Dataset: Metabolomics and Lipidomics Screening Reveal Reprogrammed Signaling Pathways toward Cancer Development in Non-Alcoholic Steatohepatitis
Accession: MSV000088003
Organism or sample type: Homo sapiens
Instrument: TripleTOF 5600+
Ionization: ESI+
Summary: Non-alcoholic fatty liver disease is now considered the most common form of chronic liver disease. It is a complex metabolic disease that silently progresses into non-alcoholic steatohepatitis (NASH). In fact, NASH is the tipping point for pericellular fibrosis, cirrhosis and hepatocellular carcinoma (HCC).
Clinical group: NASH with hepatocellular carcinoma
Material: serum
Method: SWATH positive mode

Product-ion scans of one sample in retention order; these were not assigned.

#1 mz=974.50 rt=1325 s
mass/charge	Relative %
507.2886	42.16
523.2622	40.99
524.2646	18.25
525.2665	14.43
526.2740	21.09
529.2699	16.44
543.2349	25.98
545.2292	27.51
951.5552	20.72
952.5441	20.59
953.6594	27.17
954.6317	28.59
954.6919	16.86
955.6290	42.07
956.6144	20.09
957.6481	18.16
958.5484	15.56
958.6683	97.41
959.6730	100.00
960.6802	24.83
961.1936	15.49
961.4545	14.27
961.5912	15.03
962.6329	15.50
963.4757	24.77
963.6111	18.82
964.5623	18.90
964.6581	15.55
964.7944	20.17
965.4718	18.21
965.6304	14.29
967.5186	13.73
969.5915	16.32
970.6395	20.92
971.6074	25.46

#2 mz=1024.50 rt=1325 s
mass/charge	Relative %
521.4279	31.64
529.3407	33.15
533.3627	28.69
539.4320	29.83
543.2343	55.37
569.2937	33.01
577.3942	47.78
595.3168	33.79
599.3597	29.20
1001.6520	51.86
1002.6916	64.55
1003.6948	34.55
1004.6779	50.10
1007.6422	47.07
1008.6222	56.49
1008.7444	43.77
1009.6605	59.91
1011.5609	34.64
1012.5827	29.96
1012.6530	37.60
1014.6380	29.91
1016.5854	50.44
1017.5123	40.82
1017.7524	28.27
1019.6594	34.79
1020.5598	31.54
1020.7209	30.00
1021.7339	31.62
1022.7373	100.00

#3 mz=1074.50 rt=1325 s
mass/charge	Relative %
521.4258	31.62
539.4233	24.34
543.2200	56.64
557.3584	31.01
559.3803	20.65
561.4176	61.72
571.3302	23.25
573.3192	20.84
575.3633	18.64
577.3961	40.55
578.3909	19.43
597.3787	25.49
615.3248	22.56
617.3610	24.26
1050.6179	71.00
1053.5607	18.60
1054.5009	21.74
1055.7072	29.44
1056.6300	18.68
1056.9585	20.75
1058.7531	30.49
1062.6832	33.96
1063.6439	27.47
1063.7552	30.83
1064.6332	20.83
1064.7184	31.93
1065.6727	51.76
1066.5699	26.44
1066.7382	47.19
1067.6382	100.00
1067.7401	17.66
1068.6553	59.52
1069.6808	41.89
1070.6787	21.90
1071.6146	17.64
1074.5128	28.52

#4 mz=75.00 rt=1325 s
mass/charge	Relative %
50.0142	2.30
51.0224	8.28
53.0025	15.99
53.0377	6.87
54.0002	2.64
54.0355	2.11
54.8859	2.13
55.0524	5.09
58.0645	2.80
58.8708	5.85
59.0501	100.00
60.0454	29.66
60.0824	3.34
61.0293	11.63
61.0424	2.80
63.0222	2.28
65.0375	5.55
67.0521	4.11
68.0493	2.43
69.0449	21.83
70.0649	4.58
72.0815	6.14
73.0659	2.78

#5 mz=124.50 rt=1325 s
mass/charge	Relative %
53.0387	14.21
58.0656	45.43
59.0499	100.00
59.0726	12.51
60.0460	14.86
65.0388	81.01
66.0431	13.24
67.0559	17.81
70.0653	10.74
72.0814	28.59
73.0648	51.17
77.0386	43.85
79.0560	27.78
80.0529	14.93
91.0545	29.27
92.0493	17.14
93.0360	11.33
93.0578	49.95
95.0605	16.78
103.0574	14.14
105.0711	15.38
106.0649	29.30
107.0741	29.32
108.0290	14.11
108.0799	39.40
109.0121	34.59
109.0762	18.54
114.0919	16.10
115.0571	16.10
118.0869	69.14
119.0858	12.82
120.0831	29.37
121.0313	40.53
121.0932	33.03
122.0623	11.09
122.0984	61.43

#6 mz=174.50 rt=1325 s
mass/charge	Relative %
55.0541	7.50
57.0706	8.77
59.0504	4.91
65.0392	6.10
67.0548	7.01
69.0697	5.61
73.0656	9.48
77.0378	6.34
79.0564	8.52
81.0716	7.19
89.0595	6.05
91.0545	6.39
93.0648	11.40
102.0924	15.03
107.0861	6.40
115.0556	9.09
117.0682	4.46
119.0835	7.28
121.0303	7.35
121.0940	5.66
123.0791	6.13
128.0645	5.67
135.0476	5.66
135.1097	16.11
143.0812	7.08
149.0229	26.73
152.1445	8.08
156.0828	7.68
157.0889	4.67
158.1013	8.55
158.1544	100.00
159.1587	13.53
161.1320	6.36
170.0975	11.58
171.1448	5.22
172.1006	6.41

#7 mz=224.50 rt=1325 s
mass/charge	Relative %
55.0548	16.87
67.0551	34.08
69.0703	14.61
79.0539	30.03
81.0703	33.45
91.0542	22.44
93.0703	68.16
95.0859	28.86
105.0696	19.74
107.0856	40.87
109.1016	15.88
119.0863	16.64
121.1015	32.28
131.0866	24.00
133.1031	18.33
135.0814	29.52
135.1168	27.10
137.0957	13.32
145.1019	19.38
147.1188	13.15
149.0236	57.76
149.0969	33.20
153.0925	14.07
161.1343	12.55
163.1490	53.12
167.1081	12.94
175.1493	15.62
177.1276	12.37
187.1477	20.91
189.1631	24.82
205.1600	100.00
206.1663	20.47
207.1758	21.03
217.1087	14.77
219.1727	14.65
220.1797	25.78

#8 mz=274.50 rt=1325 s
mass/charge	Relative %
55.0541	4.20
57.0693	10.35
67.0536	10.65
69.0696	5.29
71.0852	8.00
79.0536	4.03
81.0692	16.00
83.0852	4.61
93.0692	4.21
95.0847	11.93
97.0997	3.48
107.0855	4.14
109.0996	5.18
119.0846	3.44
121.0283	3.61
121.1007	6.68
123.1153	5.80
133.1002	3.96
135.1164	8.93
137.1315	4.21
147.1166	2.89
149.0230	100.00
150.0267	9.92
158.1537	18.37
163.1481	2.79
173.1321	3.01
205.0848	7.60
245.2238	4.91
247.2405	7.16
251.1974	4.83
256.3008	6.19
263.2328	6.24
265.2518	7.82
270.2787	77.39
271.2818	23.86
272.2854	3.18

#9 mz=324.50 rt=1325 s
mass/charge	Relative %
57.0686	20.39
69.0692	26.88
81.0683	26.32
83.0848	19.74
95.0832	28.91
97.0991	18.99
109.0990	24.88
111.1140	17.27
121.1003	29.52
133.0995	28.34
135.1142	27.00
139.1090	18.02
147.0770	19.09
149.1328	18.26
185.1157	37.82
239.2317	23.22
241.1762	32.25
265.2455	29.69
270.2750	34.84
277.2179	18.32
279.2299	19.47
291.2307	16.54
291.2670	18.47
297.2752	51.56
301.2855	31.64
304.2979	20.04
307.2532	17.37
308.2949	19.08
309.2386	17.19
312.3602	88.62
313.2702	82.18
313.3670	22.22
314.2779	21.45
315.2509	34.86
319.2971	100.00
320.2993	22.57

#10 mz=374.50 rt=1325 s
mass/charge	Relative %
57.0692	10.44
67.0530	8.59
69.0684	15.60
81.0695	14.51
83.0848	15.36
95.0837	18.93
97.1004	18.86
109.0987	12.88
111.1155	8.64
119.0852	8.80
121.1007	17.94
123.1173	10.02
133.1019	14.20
135.1165	17.86
147.1159	10.59
149.0239	30.08
149.1302	10.60
161.1333	12.27
175.1477	13.04
189.1643	9.15
212.2009	20.97
228.1963	11.87
265.2535	13.94
301.2927	29.59
309.3132	9.02
319.3013	78.52
320.3027	17.29
336.3282	68.90
337.3164	59.42
338.3181	30.71
339.2909	24.80
354.3393	100.00
355.0703	8.40
355.3409	36.43
357.2951	18.23
363.3074	27.44

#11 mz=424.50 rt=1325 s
mass/charge	Relative %
57.0702	3.64
133.0982	4.73
149.0254	7.12
171.1388	100.00
172.1414	12.49
185.1208	3.94
279.2326	5.14
305.2479	3.52
319.2652	3.19
363.3253	3.25
371.3163	3.92
375.3205	4.11
385.3138	5.55
387.3276	15.37
389.3439	9.74
391.3433	3.90
393.3171	6.63
399.3274	7.90
401.3425	10.63
402.3370	3.89
403.3402	20.65
404.3347	9.91
405.3475	20.36
406.3434	5.33
407.3274	6.91
411.3309	18.52
412.3280	7.14
413.3401	11.17
414.3473	3.44
415.3459	7.29
417.3406	13.87
418.3421	4.52
419.3128	6.60
419.3545	4.90
420.3357	11.02
421.3359	10.28

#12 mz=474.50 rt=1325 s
mass/charge	Relative %
133.0961	21.62
163.1490	21.79
205.1604	31.84
223.1702	100.00
224.1743	21.81
279.2340	35.23
283.1779	25.24
389.3429	21.06
395.3527	21.62
403.3594	21.63
411.3275	30.32
413.3424	32.23
415.3576	29.66
417.3572	29.47
419.3528	20.03
429.3450	44.73
431.3578	49.93
432.3587	23.02
433.3703	33.57
435.3687	20.69
439.3589	30.10
441.3706	28.81
443.3870	23.83
447.3494	80.96
448.3529	31.05
449.3636	38.84
451.3786	24.67
455.3542	22.13
457.3686	42.33
459.3851	35.79
461.3798	27.15
463.3611	24.56
464.3720	25.00
465.3689	45.41
467.3803	30.44
469.3348	56.15

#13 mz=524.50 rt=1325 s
mass/charge	Relative %
223.1699	12.77
263.2378	11.29
279.2330	17.68
375.3603	11.33
389.3299	11.43
391.3563	27.47
407.3159	12.21
419.3326	12.08
457.3924	15.84
465.3739	25.78
467.3878	31.49
468.3916	11.46
475.3828	20.89
477.3943	14.79
483.3848	20.45
485.3990	44.17
486.4019	16.50
491.3741	14.10
493.3894	15.59
495.4036	11.74
501.3947	97.17
502.3976	39.67
503.4077	100.00
504.4138	47.68
505.3289	22.18
505.4196	17.94
507.3458	19.79
513.3564	13.99
515.3731	29.13
516.3702	11.96
517.3854	39.06
518.3929	16.48
519.4044	43.77
520.4108	19.70
521.4184	97.27
522.4227	56.84

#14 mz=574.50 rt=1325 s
mass/charge	Relative %
279.2337	30.47
280.2360	7.93
281.2487	10.27
503.4098	13.92
519.4066	9.86
521.4220	31.64
522.4264	14.16
537.4245	7.57
539.4371	14.07
541.4589	7.39
545.4208	7.68
547.4402	9.06
550.6315	42.14
551.3729	27.05
551.6336	20.96
552.3734	11.37
553.3909	25.59
554.3928	12.07
555.3469	9.92
555.4397	9.55
556.3571	9.42
557.3657	50.88
557.4548	9.23
558.3687	18.63
559.3826	50.15
559.4673	19.75
560.3895	23.54
560.4745	14.82
561.4116	100.00
562.4209	38.92
563.4255	23.55
564.4336	10.06
565.4423	8.65
571.3284	8.26
571.4330	9.10

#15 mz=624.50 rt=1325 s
mass/charge	Relative %
279.2313	32.71
281.2443	22.66
355.0688	32.47
573.4468	36.67
575.4623	46.26
576.4620	25.00
589.4456	22.60
591.4619	40.48
593.4731	26.71
601.3834	51.37
601.4950	47.12
603.4072	76.37
603.5262	40.45
604.4152	36.87
604.5296	19.42
605.4139	88.67
606.4243	52.25
607.4437	76.56
608.4484	33.96
609.4525	100.00
610.1835	50.49
610.4507	39.26
611.1795	23.95
611.4438	36.18
612.1766	27.44
613.4385	60.60
614.4445	38.60
615.4520	98.58
616.4519	48.14
617.4581	91.70
618.4609	40.31
619.4784	79.20
620.4720	43.70
621.4113	39.53
621.4875	32.96
622.4342	33.11

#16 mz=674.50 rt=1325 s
mass/charge	Relative %
184.0731	9.80
495.2682	14.15
551.3300	16.58
607.3892	29.66
608.3953	14.11
650.4477	42.16
651.4556	83.15
652.4570	45.00
653.3044	9.34
653.4367	43.85
654.4470	19.15
655.3992	22.11
655.4908	9.12
656.4144	12.05
656.5219	10.59
657.4219	14.15
658.4465	10.97
659.4204	22.90
659.4941	9.14
660.4655	15.83
661.4144	42.14
662.4262	14.22
663.4512	100.00
664.4555	58.89
665.4556	58.35
666.4548	17.38
667.4403	20.21
668.4605	9.94
669.3964	26.71
670.3989	11.22
671.4131	33.47
672.4335	11.51
672.5205	35.67

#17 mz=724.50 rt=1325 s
mass/charge	Relative %
184.0750	100.00
553.3000	10.15
627.3911	8.11
701.4191	24.23
702.4302	14.31
703.4252	10.63
703.4915	8.65
703.5722	38.35
704.5648	26.98
705.4676	28.47
706.4626	8.44
706.5562	14.79
707.4540	9.63
707.5188	8.15
709.4981	11.72
712.5867	8.01
713.4440	9.68
714.4556	11.76
715.4611	16.35
715.5493	10.27
716.4640	11.27
716.5555	29.79
717.4808	8.66
717.5618	13.66
718.4733	11.80
718.5591	10.45
719.5330	26.15
720.5041	9.27
721.5214	18.41
722.4984	14.04

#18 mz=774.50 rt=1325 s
mass/charge	Relative %
184.0719	77.49
307.2596	25.12
521.4625	13.75
708.4680	13.99
751.5610	37.08
753.5170	19.42
754.5306	23.77
755.4795	13.31
755.5473	22.78
756.5507	100.00
757.5490	55.52
758.5483	26.17
759.4772	24.07
759.5557	21.37
760.5676	36.43
761.5710	34.40
762.5220	12.05
762.5794	13.70
763.5312	22.22
764.5288	26.10
765.5292	25.76
766.5580	11.64
766.6855	12.49
767.5429	75.93
768.5432	56.45
769.5406	42.02
770.5126	15.25
771.5425	23.61
772.5654	28.96

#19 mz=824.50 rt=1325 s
mass/charge	Relative %
157.1222	28.15
184.0730	43.02
215.1654	10.59
307.2623	27.78
575.5071	15.58
576.5083	8.79
797.5662	9.54
800.5795	11.76
801.5917	13.51
802.5264	26.27
803.4995	61.91
804.4803	19.52
804.5714	40.80
805.5394	52.39
806.5700	100.00
807.5800	63.96
808.5818	26.37
809.5582	35.23
810.5579	22.25
811.5100	17.44
813.5212	9.21
813.5931	24.34
814.5706	29.22
815.5592	35.11
816.5547	23.11
817.5690	27.15
818.5035	36.45
818.6074	11.24
819.5209	28.56
820.5254	33.54
821.5406	18.31
822.5645	20.13

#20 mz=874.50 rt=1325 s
mass/charge	Relative %
298.9952	5.39
307.2654	16.06
575.5100	12.84
576.5073	4.73
599.5021	6.08
601.5168	11.99
602.5279	5.19
603.5333	13.83
604.5399	8.01
851.5557	93.65
852.5562	55.71
853.2292	4.55
853.5596	32.98
854.5741	17.61
855.5400	13.05
855.5947	4.40
856.5843	6.23
857.5230	14.58
858.5636	8.54
859.5455	15.70
860.5466	5.32
860.6492	5.55
861.5840	9.49
862.5265	5.31
863.5312	4.39
863.5883	4.85
865.5976	5.09
866.5586	6.41
866.6135	6.58
867.5756	7.78
868.5417	7.09
869.5430	11.72
870.6167	100.00
871.6219	47.05
872.6078	20.00
874.4924	23.97

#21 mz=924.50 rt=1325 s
mass/charge	Relative %
307.2657	9.19
625.5209	6.35
627.5392	12.94
628.5337	9.06
629.5450	7.09
887.5619	7.77
900.5425	9.11
901.5209	67.92
902.5300	28.42
903.5314	26.86
904.5404	12.35
905.5104	11.50
907.5544	7.05
909.5526	12.18
910.5587	8.22
910.6064	14.59
911.4371	16.49
911.4989	7.78
911.5872	12.03
912.4576	7.68
912.6023	19.69
913.4539	7.68
913.5779	11.56
914.6405	100.00
915.6450	61.08
916.5516	8.36
916.6459	14.16
917.6330	7.26
918.5844	7.91
920.5933	12.01
921.4999	9.01
921.6111	5.99
922.5030	6.23
922.5812	7.28
924.5082	18.82

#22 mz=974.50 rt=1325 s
mass/charge	Relative %
307.2657	24.93
507.2829	54.54
523.2591	46.61
525.2776	24.55
529.2524	39.84
530.2778	24.68
543.2225	27.83
545.2397	44.82
950.5386	28.34
951.1057	30.54
952.6033	50.93
953.6046	26.07
954.6269	44.97
955.4696	24.87
955.6245	52.20
956.5791	24.94
957.6033	39.16
958.5690	30.88
958.6635	96.48
959.6583	100.00
960.6633	85.64
961.4506	49.85
961.5742	23.79
962.4581	28.47
963.4431	26.25
963.4984	35.69
963.6222	27.22
964.4821	41.67
965.4892	48.83
965.6588	25.00
969.4883	26.25
969.5745	26.15
970.6071	44.21
971.5381	22.71
972.3262	23.75
972.6470	23.88

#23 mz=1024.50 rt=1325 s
mass/charge	Relative %
527.2636	29.22
531.3352	32.76
541.3711	29.69
543.2172	49.88
561.2114	50.83
561.3979	50.78
563.3837	30.27
571.3148	41.55
577.3829	46.80
581.3595	41.92
583.3651	41.94
595.3201	39.92
599.3621	41.28
1000.6471	53.42
1001.6238	59.77
1002.6842	100.00
1003.4678	40.48
1003.7200	35.50
1004.6851	38.79
1005.5118	41.94
1005.5861	42.26
1007.6834	35.62
1008.6475	30.76
1009.5781	73.14
1010.6199	35.52
1012.5389	40.62
1013.5970	45.26
1016.6607	37.60
1017.1165	35.79
1018.5630	29.42
1018.6616	29.30
1019.6104	45.68
1020.6173	32.59
1021.7539	44.19
1022.6414	86.87
1022.7389	35.91

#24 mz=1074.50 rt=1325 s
mass/charge	Relative %
527.2559	28.59
529.3242	36.38
539.4332	44.56
543.2285	79.35
544.2446	42.16
557.3693	33.45
559.3644	29.42
561.4310	37.52
569.3263	28.49
571.3174	30.96
579.3481	32.50
609.2901	29.39
615.3400	35.11
616.3586	27.93
617.3552	35.33
637.3318	27.12
1050.7018	45.90
1051.5144	34.72
1051.6742	47.71
1052.8091	47.73
1054.5724	46.00
1056.1735	47.53
1057.6318	27.64
1057.7448	27.69
1059.5873	29.30
1061.6216	40.43
1062.6028	27.64
1063.6039	49.95
1064.6445	44.17
1065.6598	77.39
1066.6807	57.23
1067.6461	100.00
1068.6416	40.75
1069.1166	29.79
1069.5959	29.61
1069.6866	42.72

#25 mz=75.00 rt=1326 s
mass/charge	Relative %
50.0169	3.97
51.0226	4.86
53.0024	20.17
53.0391	9.84
58.0282	4.38
58.0655	2.68
59.0496	100.00
60.0451	34.18
60.0802	4.07
61.0331	8.70
65.0395	4.52
66.0457	2.27
67.0534	2.01
68.0486	2.83
69.0445	20.06
70.0651	8.58
72.0814	4.72
73.0644	9.23

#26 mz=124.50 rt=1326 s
mass/charge	Relative %
55.0203	11.49
55.0546	15.75
57.0701	12.11
58.0653	42.63
59.0492	100.00
59.0710	20.29
60.0460	22.68
61.0279	17.42
65.0386	61.18
66.0415	15.12
67.0520	19.68
69.0692	11.43
71.0687	20.35
72.0798	31.71
73.0649	47.12
77.0387	41.89
78.0338	14.23
79.0545	34.69
81.0708	18.05
91.0556	48.39
93.0585	44.87
97.0644	15.25
103.0564	15.16
103.9540	14.00
106.0661	27.69
107.0706	36.84
108.0811	34.77
109.0114	35.45
109.0776	25.17
114.0911	19.02
118.0869	80.57
119.0916	14.34
120.0824	13.17
121.0278	44.26
121.0886	27.12
122.0972	55.22

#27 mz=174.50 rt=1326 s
mass/charge	Relative %
55.0542	7.50
57.0699	11.14
59.0493	5.01
67.0538	6.27
73.0656	6.95
77.0391	4.66
79.0549	5.92
81.0703	6.39
91.0548	9.00
93.0645	11.57
95.0857	4.71
102.0912	15.89
107.0843	8.36
117.0628	5.08
120.0828	4.37
121.1016	4.79
128.0595	4.91
130.0663	5.76
131.0861	5.38
133.0971	5.15
135.1114	15.17
149.0231	21.00
149.1207	5.02
152.1450	5.22
156.0806	5.57
157.0849	9.71
158.0952	9.85
158.1538	100.00
159.1576	11.20
161.0975	4.32
163.0401	6.01
163.1224	4.50
164.1383	4.80
170.0943	9.35
171.1408	6.76
172.1015	6.79

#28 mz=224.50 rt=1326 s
mass/charge	Relative %
55.0548	14.40
67.0541	31.64
69.0694	12.63
77.0398	11.65
79.0547	29.47
81.0699	31.30
91.0548	29.74
93.0707	61.87
95.0859	25.59
105.0697	16.78
107.0856	32.08
109.1010	13.16
117.0698	14.25
119.0847	15.65
121.0640	11.91
121.1009	37.94
129.0704	11.18
131.0856	26.37
133.1002	19.38
135.0811	23.05
135.1161	27.27
145.1011	23.36
147.1158	15.67
149.0222	61.08
149.0972	31.01
153.0911	11.63
161.1317	13.57
163.1480	68.60
167.1083	21.68
187.1486	18.98
205.1595	100.00
206.1619	19.97
207.1722	20.94
217.1049	15.10
219.1738	12.21
220.1852	14.14

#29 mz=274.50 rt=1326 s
mass/charge	Relative %
55.0535	2.43
57.0691	9.73
67.0534	7.97
69.0694	4.53
71.0848	6.23
81.0695	8.82
83.0836	3.02
93.0699	2.60
95.0848	8.46
107.0846	2.93
109.0993	3.30
121.0283	3.59
121.1004	5.47
123.1155	4.35
133.0998	2.71
135.1161	6.30
137.1318	3.56
147.1156	2.70
149.0225	100.00
149.1314	4.12
150.0266	8.12
158.1528	15.04
181.1592	2.42
201.0433	2.79
205.0842	5.51
209.1520	2.68
237.2213	2.80
245.2256	4.26
247.2412	5.70
251.1972	5.44
256.2987	6.43
261.2172	2.48
263.2347	4.09
265.2509	5.93
270.2785	83.01
271.2825	25.39

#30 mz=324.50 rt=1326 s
mass/charge	Relative %
57.0688	14.00
69.0696	18.43
81.0695	21.80
95.0842	19.46
97.1005	17.72
119.0849	13.17
121.1006	23.74
123.1152	17.27
133.0982	16.53
135.1173	16.16
139.1103	22.02
147.0802	16.70
151.1003	15.73
185.1176	52.64
241.1819	30.18
247.2422	18.40
265.2523	30.10
270.2794	27.22
271.2754	19.26
281.2505	15.52
283.2313	17.42
291.2683	21.91
297.2780	77.44
298.2797	17.99
301.2899	28.52
304.2963	19.40
308.2893	16.89
309.2354	13.22
311.2486	15.89
312.3629	100.00
313.2737	26.20
313.3659	19.04
315.2519	49.02
316.2633	13.43
319.2986	78.42
320.2993	20.32

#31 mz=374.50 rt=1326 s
mass/charge	Relative %
67.0543	11.32
69.0697	18.31
81.0698	19.73
83.0858	18.81
95.0858	22.55
97.1017	19.17
109.1022	12.21
111.1163	10.17
121.1008	14.94
123.1176	14.92
133.1006	12.39
135.1183	15.49
147.1181	10.55
149.0245	35.52
149.1333	10.29
151.1084	10.05
161.1331	11.79
175.1475	16.42
177.1638	12.12
189.1630	9.98
212.2017	18.40
228.1960	14.49
265.2541	16.32
301.2924	33.86
319.3005	86.72
320.3053	21.52
336.3270	78.81
337.3180	55.86
338.3186	23.75
339.2925	19.95
354.3386	100.00
355.3421	37.62
357.2956	16.00
363.3233	12.14
364.3132	10.44
372.3518	12.83

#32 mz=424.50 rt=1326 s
mass/charge	Relative %
133.0991	3.33
149.0245	7.40
161.1331	3.34
171.1385	100.00
172.1422	12.87
185.1298	3.37
279.2334	3.67
319.2688	3.38
369.3175	3.34
371.3181	3.63
375.3246	5.58
383.3079	3.33
385.3163	6.71
387.3279	14.55
388.3311	3.39
389.3442	6.93
391.3346	3.96
393.3167	6.47
399.3275	8.80
401.3387	11.71
402.3447	3.59
403.3433	21.79
404.3236	8.15
405.3467	18.65
406.3358	6.13
407.3260	4.80
411.3294	16.67
412.3336	5.97
413.3429	12.57
414.3454	3.57
415.3426	5.80
417.3379	13.49
419.3242	13.20
420.3299	12.95
421.3373	13.01
422.3376	3.63

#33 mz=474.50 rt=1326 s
mass/charge	Relative %
133.0954	19.42
163.1497	24.17
187.1492	19.81
205.1603	30.49
223.1709	100.00
224.1734	24.38
279.2355	34.99
283.1778	28.56
389.3447	23.34
395.3521	19.40
403.3580	21.91
405.3720	22.41
411.3297	33.72
413.3443	27.56
415.3608	26.37
417.3549	29.86
429.3430	38.38
431.3585	50.15
433.3701	33.59
439.3600	26.66
441.3723	26.34
443.3868	21.45
447.3503	84.33
448.3548	29.79
449.3659	37.38
451.3773	24.57
455.3611	19.67
457.3698	38.16
459.3843	32.98
461.3711	22.13
463.3515	26.59
464.3763	25.83
465.3727	49.10
466.3697	19.76
467.3821	32.89
469.3336	40.60

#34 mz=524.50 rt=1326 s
mass/charge	Relative %
223.1695	13.98
279.2325	17.77
281.0514	11.75
281.2466	12.45
391.3566	25.07
407.3155	11.10
419.3327	12.81
457.3878	16.24
459.3828	11.75
465.3748	21.66
466.3784	11.51
467.3885	27.12
475.3849	20.53
477.3943	13.98
483.3842	20.72
485.4000	36.35
486.4041	16.52
491.3744	15.01
493.3908	14.69
495.4057	13.48
501.3949	93.07
502.3999	38.16
503.4088	82.71
504.4127	45.31
505.3301	22.06
505.4186	16.19
507.3484	19.63
509.3666	12.02
513.3585	14.53
515.3746	24.93
517.3879	36.57
518.3905	16.21
519.4052	39.62
520.4088	19.42
521.4188	100.00
522.4257	73.78

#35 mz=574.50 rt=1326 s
mass/charge	Relative %
223.1679	10.41
279.2319	39.04
280.2360	11.30
281.2475	18.05
391.3557	15.26
503.4084	35.25
504.4136	13.75
517.3888	12.19
519.4044	15.44
521.4188	77.88
522.4213	40.99
523.4329	13.59
529.4251	10.05
535.3972	10.72
537.4166	11.50
539.4300	28.54
540.4375	13.43
541.4470	11.93
547.4344	12.67
550.6284	54.25
551.3690	20.56
551.6310	24.33
552.3747	12.40
553.3859	26.22
554.3925	12.78
555.3478	14.48
557.3612	52.73
558.3630	21.03
559.3793	52.10
559.4672	24.71
560.3851	17.97
560.4722	13.64
561.4102	100.00
562.4148	47.61
563.4252	25.63
564.4257	10.18

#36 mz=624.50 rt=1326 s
mass/charge	Relative %
279.2318	32.37
355.0707	26.90
557.4522	21.58
573.4506	34.59
575.4670	55.47
576.4681	24.96
589.4424	25.63
591.4611	34.11
593.4749	25.02
601.3867	31.23
601.4821	40.65
602.3868	36.01
602.4854	20.13
603.4063	68.46
603.5310	41.31
604.4173	35.52
605.4183	92.09
606.4263	40.80
607.4487	75.10
608.4609	37.60
609.4524	92.24
610.1790	46.63
610.4607	42.46
611.1817	24.10
611.4409	48.19
613.4374	56.98
614.4514	27.93
615.4518	100.00
616.3478	27.00
616.4523	41.92
617.4568	93.65
618.4592	39.48
619.4772	83.54
620.4830	33.96
621.4744	34.06
622.4266	25.61

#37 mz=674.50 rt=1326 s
mass/charge	Relative %
184.0746	11.46
459.2818	9.86
495.2690	17.82
496.2717	7.66
551.3267	16.53
607.3894	30.37
608.3995	11.57
650.4516	37.77
651.4585	65.19
652.4570	36.35
653.3013	9.05
653.4381	35.01
654.4565	11.72
655.4175	22.20
656.4805	17.86
657.4237	30.35
658.4888	16.80
659.4240	34.18
660.4349	14.20
661.4055	34.40
662.4168	17.99
663.4548	100.00
664.4562	55.08
665.4412	38.92
666.4413	15.16
667.3774	8.31
667.4412	15.61
668.4625	7.93
669.3995	24.34
670.4193	9.06
671.4064	19.52
672.5250	38.55

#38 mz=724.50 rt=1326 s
mass/charge	Relative %
184.0727	100.00
307.2623	11.05
701.4225	39.77
702.4063	18.85
703.4231	11.38
703.5731	47.95
704.5645	27.76
705.4601	14.25
705.5280	10.11
706.5002	21.48
707.4963	24.93
708.4852	17.37
709.4844	12.24
711.4713	20.15
713.4388	10.47
713.5232	9.18
714.4529	12.43
715.4476	17.13
716.4522	9.07
716.5468	30.52
717.5543	27.93
718.4655	18.02
718.5623	9.71
719.5040	13.60
719.5656	11.77
720.4909	11.19
721.5051	28.44
722.4883	15.75

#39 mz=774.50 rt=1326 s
mass/charge	Relative %
184.0732	83.89
307.2622	36.62
521.4525	14.03
751.4873	12.56
751.5660	18.01
752.5639	12.79
753.5190	40.38
754.5300	20.79
755.5438	19.92
756.5564	100.00
757.5545	58.40
758.2310	15.36
758.5622	28.08
759.2160	14.25
759.4680	33.30
759.5590	17.88
760.5672	47.92
761.5803	35.60
762.4867	11.23
762.5751	15.61
763.5272	12.63
764.5151	20.69
765.5397	34.06
766.5439	25.56
767.5398	62.94
768.5491	42.36
768.6783	11.63
769.5513	33.62
770.5436	31.23
772.5421	34.47

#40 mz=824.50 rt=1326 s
mass/charge	Relative %
133.0843	8.20
157.1219	30.54
184.0733	35.06
215.1628	13.71
307.2639	28.44
354.3334	9.74
575.5045	19.32
577.5211	8.34
800.5756	9.24
801.5942	18.87
802.5516	25.46
803.4852	74.76
804.5637	69.73
805.5546	49.22
806.5703	100.00
807.5652	65.04
808.5714	24.22
809.5493	31.18
810.5547	12.19
811.5332	17.47
812.5297	9.12
813.5897	38.31
814.5919	24.68
815.5609	23.34
816.5754	18.48
817.5118	8.75
817.5663	10.32
818.5215	15.19
819.4966	9.12
819.5683	11.88
820.5414	17.75
821.5361	16.60
822.5557	15.42
824.5083	10.35
